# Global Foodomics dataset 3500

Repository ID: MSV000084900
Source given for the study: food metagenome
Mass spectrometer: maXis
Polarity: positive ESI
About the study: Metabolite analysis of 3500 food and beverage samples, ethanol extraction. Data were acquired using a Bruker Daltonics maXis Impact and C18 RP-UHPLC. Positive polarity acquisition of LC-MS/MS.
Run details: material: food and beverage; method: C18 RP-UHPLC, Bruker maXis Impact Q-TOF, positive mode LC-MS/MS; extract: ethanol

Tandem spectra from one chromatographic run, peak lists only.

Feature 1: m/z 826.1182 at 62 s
m/z|height
622.030|100
188.071|25
623.032|16
205.096|12

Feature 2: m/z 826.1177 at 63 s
m/z|height
622.027|100
188.072|42
205.099|12
623.033|10
644.001|5
624.024|4
189.075|4

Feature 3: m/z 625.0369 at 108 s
m/z|height
622.029|100
623.032|20
540.006|12
477.990|5
558.017|4

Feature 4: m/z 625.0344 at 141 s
m/z|height
622.029|100
623.031|20
540.006|12
477.990|5

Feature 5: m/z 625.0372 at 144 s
m/z|height
622.029|100
623.032|20
540.006|12
477.990|4

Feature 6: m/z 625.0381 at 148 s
m/z|height
622.029|100
623.032|19
540.006|11
477.990|4

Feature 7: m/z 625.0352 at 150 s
m/z|height
622.029|100
623.032|20
540.007|12
477.990|5

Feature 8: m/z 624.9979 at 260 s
m/z|height
622.029|100
623.032|19
540.006|11
477.990|4

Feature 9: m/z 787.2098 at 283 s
m/z|height
287.057|100
177.055|66
288.060|15
784.449|12
124.113|9
178.059|9
785.463|7
442.331|6
145.030|5
195.065|4

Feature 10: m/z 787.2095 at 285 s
m/z|height
287.055|100
177.055|48
288.060|16
124.114|6
415.192|5
120.081|5

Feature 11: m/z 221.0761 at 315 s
m/z|height
221.075|100
177.048|79
150.037|39
136.022|21
109.011|12
117.059|9
178.054|7
175.033|7
124.021|7
139.006|4
149.025|4
151.038|4
107.085|3
179.045|3

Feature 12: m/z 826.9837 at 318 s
m/z|height
226.119|100
325.186|79
86.098|35
640.351|35
456.230|31
198.126|28
211.144|27
826.984|25
129.102|21
183.151|18
231.119|17
233.154|16
227.118|16
393.251|16
201.124|13
569.307|13
185.129|12
115.088|12
228.133|12
217.140|12
797.217|11
245.132|11
359.168|11
797.476|11
242.186|10
457.228|10
70.066|10
527.266|9
